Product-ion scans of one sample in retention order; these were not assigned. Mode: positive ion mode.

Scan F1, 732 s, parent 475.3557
(473.2861;100.0), (263.1190;97.8), (417.2849;81.5), (473.3336;77.2), (473.3488;69.5), (405.2224;64.1), (343.2165;63.0), (387.3215;58.7), (261.1211;57.6), (303.2322;56.5), (195.1374;55.4), (406.3193;54.3), (473.3945;54.3), (222.0826;52.2)

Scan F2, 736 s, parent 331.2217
(174.1300;100.0), (146.1005;73.8), (222.1308;73.8), (185.1244;70.5), (199.1287;67.2), (273.1841;65.6), (276.1695;65.6), (207.1335;64.0), (293.1256;64.0), (255.1582;62.3), (207.1049;59.0), (175.0741;55.7), (255.1009;54.1), (318.2133;54.1)

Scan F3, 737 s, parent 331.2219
(183.0573;100.0), (229.1039;98.0), (173.0615;90.4), (264.1815;90.4), (145.0957;78.8), (169.0890;78.8), (268.2017;71.2), (123.0814;69.2), (275.1201;69.2), (268.2603;67.3), (179.0616;65.4), (215.1225;65.4), (312.1970;65.4), (109.0965;61.5)

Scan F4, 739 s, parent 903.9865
(452.4814;100.0), (453.4828;54.8), (430.9105;35.4), (362.9261;27.4), (226.9510;26.5), (522.5883;17.5), (523.5969;15.4), (498.8931;14.7), (294.9363;14.5), (454.4880;13.8), (355.0661;9.5), (899.6938;9.2), (566.8843;8.7), (536.3000;7.6)

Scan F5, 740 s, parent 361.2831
(158.9622;100.0), (359.2021;47.4), (259.0267;35.5), (260.1234;34.8), (305.1708;34.8), (233.1062;33.3), (139.0343;32.6), (90.9755;31.1), (216.7538;31.1), (293.1023;29.6), (123.0407;28.9), (190.9825;28.9), (191.0622;28.9), (175.1093;28.1)

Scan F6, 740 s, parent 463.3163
(461.3508;100.0), (461.3203;80.6), (461.2800;57.6), (177.0849;53.3), (373.3428;39.4), (192.1008;34.0), (461.2043;33.3), (203.1065;30.9), (320.1588;30.9), (376.3049;29.7), (251.0898;29.1), (318.0930;29.1), (403.2654;28.5), (207.0599;27.9)

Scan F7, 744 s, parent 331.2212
(123.0779;100.0), (329.1964;100.0), (123.1157;97.8), (243.1491;91.3), (130.0026;89.2), (135.0756;89.2), (101.1131;78.3), (125.9454;78.3), (258.7994;78.3), (275.1622;78.3), (125.0891;73.9), (137.0932;73.9), (301.1613;73.9), (110.0567;69.6)

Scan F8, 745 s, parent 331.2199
(264.1369;100.0), (166.0979;89.8), (121.0692;85.7), (128.1086;85.7), (174.9523;85.7), (268.2676;85.7), (184.1231;83.7), (187.0705;77.6), (168.0635;75.5), (249.1491;75.5), (265.1017;73.5), (276.1916;73.5), (287.1273;73.5), (329.1903;73.5)

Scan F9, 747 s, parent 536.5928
(284.2961;100.0), (256.2643;87.8), (254.2812;73.8), (534.5737;68.1), (534.3475;56.6), (495.2672;53.3), (406.2746;46.7), (158.9633;45.1), (279.1198;43.4), (504.3348;43.4), (515.2459;43.4), (534.4777;43.4), (449.2584;42.6), (469.3438;42.6)

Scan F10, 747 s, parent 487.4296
(193.0832;100.0), (485.3589;94.2), (485.3202;89.6), (485.3907;87.4), (277.1812;75.9), (471.3454;72.4), (375.2612;65.5), (151.1491;64.3), (389.1952;62.1), (123.0413;59.8), (135.0531;57.5), (485.3383;57.5), (255.0266;55.2), (417.2560;54.0)

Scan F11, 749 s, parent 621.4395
(619.4008;100.0), (520.5929;60.0), (506.5458;44.8), (619.5361;44.8), (282.3107;43.2), (538.5954;42.4), (200.1008;40.8), (280.9486;39.2), (206.2057;37.6), (217.0775;37.6), (502.9015;37.6), (137.0591;36.8), (425.0784;36.8), (603.3216;36.8)

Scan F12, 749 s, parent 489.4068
(487.4097;100.0), (487.3148;77.6), (487.3329;72.7), (431.3445;42.8), (251.0912;33.3), (487.3453;32.3), (389.3055;27.4), (242.2885;25.9), (428.3264;24.9), (189.0904;24.4), (287.1206;24.4), (293.1805;24.4), (343.1193;23.9), (428.2976;23.4)

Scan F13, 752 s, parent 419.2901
(417.2481;100.0), (293.1308;76.6), (417.2926;73.1), (179.0616;56.7), (290.1463;51.7), (335.7517;44.0), (417.3299;39.7), (317.2074;39.0), (252.0630;36.9), (157.0612;35.5), (162.8634;34.8), (283.0938;34.0), (289.1470;33.3), (361.1653;33.3)

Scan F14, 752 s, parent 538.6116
(536.5699;100.0), (536.6116;53.7), (256.2648;45.6), (282.3177;40.2), (285.2960;37.5), (284.2939;33.6), (492.5470;31.3), (535.3472;27.4), (495.2580;26.2), (535.3118;21.6), (505.2867;20.8), (521.2488;20.8), (197.0768;20.5), (121.0753;20.1)

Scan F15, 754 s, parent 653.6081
(226.9497;100.0), (651.4938;70.0), (520.5802;69.1), (242.9239;61.8), (343.2359;57.3), (158.9607;53.6), (439.2185;48.2), (616.8779;48.2), (166.1691;46.4), (421.9188;46.4), (566.9212;46.4), (618.4014;46.4), (113.0609;45.5), (295.0040;44.6)

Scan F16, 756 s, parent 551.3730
(492.5415;100.0), (548.5704;74.0), (256.2624;64.6), (549.3384;59.5), (549.5622;54.4), (548.4076;48.7), (493.5456;44.3), (549.3475;41.8), (549.2729;39.2), (548.3176;36.7), (284.2908;35.5), (353.2090;34.2), (158.9653;33.6), (183.1383;32.9)

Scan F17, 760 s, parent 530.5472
(527.3171;100.0), (528.4399;92.3), (158.9605;88.5), (527.4163;85.9), (243.1179;75.6), (189.0912;71.8), (226.9558;69.2), (447.2543;65.4), (269.7806;64.1), (339.1323;64.1), (361.3387;64.1), (177.0901;62.8), (469.3546;61.5), (496.8242;60.3)

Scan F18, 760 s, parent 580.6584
(254.2818;100.0), (577.3492;96.2), (282.3122;90.8), (578.3718;79.4), (492.5468;71.8), (562.5845;57.3), (284.2815;50.4), (157.1034;49.6), (263.1495;46.6), (518.3833;42.0), (137.1304;41.2), (241.0096;41.2), (153.1639;40.5), (577.8433;40.5)

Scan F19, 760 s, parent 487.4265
(216.9237;100.0), (471.2692;81.7), (485.3064;81.7), (318.1710;68.3), (485.3558;68.3), (349.1641;65.9), (301.1749;63.4), (226.9517;62.2), (415.2639;61.0), (473.0439;61.0), (297.1883;59.8), (298.1533;59.8), (429.2977;59.8), (218.1184;58.5)

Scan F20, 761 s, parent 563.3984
(226.9488;100.0), (158.9626;28.5), (561.3289;15.7), (284.2921;13.1), (560.3943;11.1), (561.3831;9.7), (282.3177;8.9), (334.2718;8.4), (335.1821;7.6), (382.2086;7.5), (560.4924;7.3), (561.4558;7.2), (279.1685;6.8), (421.3340;6.7)

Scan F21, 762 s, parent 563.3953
(226.9496;100.0), (158.9633;48.3), (561.3467;26.6), (284.2915;25.9), (282.3148;25.7), (561.4073;18.4), (561.3184;18.1), (520.5684;15.7), (256.2673;15.4), (560.5015;13.7), (335.2704;13.6), (295.1514;12.3), (285.3033;11.6), (507.3153;10.1)

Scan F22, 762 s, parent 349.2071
(291.2355;100.0), (123.0376;96.2), (181.0459;96.2), (196.1335;92.3), (179.0696;88.5), (347.1377;88.5), (205.1832;86.5), (347.2430;86.5), (173.1349;84.6), (218.1898;84.6), (193.0848;80.8), (293.1340;80.8), (191.1014;78.8), (347.1713;78.8)

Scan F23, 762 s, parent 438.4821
(186.1779;100.0), (371.1628;65.6), (107.0872;43.2), (369.2010;41.6), (158.1506;40.8), (339.1739;40.8), (418.3293;38.4), (123.0433;37.6), (132.0832;37.6), (233.0067;37.6), (187.1925;36.0), (99.0407;35.2), (182.0220;35.2), (203.1044;35.2)

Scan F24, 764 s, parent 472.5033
(116.0502;100.0), (172.1137;92.6), (223.0919;55.3), (456.2930;55.3), (447.3326;54.2), (245.2622;52.1), (390.3466;51.1), (84.0856;49.0), (319.1783;49.0), (263.0961;47.9), (127.0743;46.8), (167.0457;46.8), (257.1096;46.8), (339.1011;46.8)

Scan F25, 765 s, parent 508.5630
(256.2658;100.0), (254.2805;87.4), (506.3309;84.4), (284.2914;59.0), (505.3285;59.0), (255.2784;46.4), (258.2796;42.2), (506.5311;38.6), (371.1653;38.0), (181.0842;33.7), (372.9715;33.7), (235.0904;32.5), (506.3936;32.5), (352.1971;31.9)

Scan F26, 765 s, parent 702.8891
(226.9512;100.0), (362.9256;44.6), (158.9623;28.6), (294.9424;16.7), (699.5841;16.1), (430.9158;15.0), (106.8962;9.1), (123.0438;9.1), (699.4694;8.5), (445.3615;8.4), (699.6182;7.9), (293.1727;7.7), (699.5509;7.7), (362.9724;6.9)

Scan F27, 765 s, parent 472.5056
(172.1164;100.0), (116.0493;68.0), (415.2864;64.0), (208.1110;52.8), (398.2837;44.8), (406.1945;41.6), (428.2653;41.6), (268.1278;40.0), (134.9956;39.2), (205.1156;38.4), (219.1031;37.6), (277.1189;37.6), (438.2787;37.6), (387.3059;36.8)

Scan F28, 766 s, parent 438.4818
(123.1145;100.0), (371.2093;92.3), (436.2628;81.1), (371.1579;68.9), (95.0881;60.0), (186.1762;60.0), (417.2123;60.0), (301.1980;54.5), (323.2528;54.5), (349.2338;54.5), (369.1987;54.5), (130.1579;53.3), (237.1610;52.2), (373.1945;52.2)

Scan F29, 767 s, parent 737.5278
(226.9487;100.0), (362.9252;60.6), (498.9045;30.0), (735.5074;25.8), (734.8221;21.9), (430.9035;21.3), (437.1830;18.7), (349.1999;17.4), (465.2425;17.4), (434.2871;17.1), (409.2413;16.8), (158.9668;15.2), (227.9552;15.2), (522.6149;14.8)

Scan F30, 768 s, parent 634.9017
(226.9504;100.0), (158.9617;21.0), (227.9516;14.8), (362.9228;13.9), (228.9527;7.8), (633.3791;7.8), (363.1799;7.2), (90.9811;6.3), (206.1196;6.1), (369.8213;6.1), (317.1403;6.0), (565.5018;5.9), (130.1575;5.7), (154.0651;5.7)

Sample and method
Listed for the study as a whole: Acropora, Porites
Acquired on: maXis
Study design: Coral holobionts on remote reef islands were sampled along transects across the interface with competing algae or other corals. Samples A to E run from coral, through the interaction zone, into the competitor. The study tests how self versus non-self interactions change the coral metabolome.
Sample: extract: 70% methanol; material: coral or algae tissue disc; transect sample: B; setting: Vostok island; method: maXis qTOF positive mode
Title: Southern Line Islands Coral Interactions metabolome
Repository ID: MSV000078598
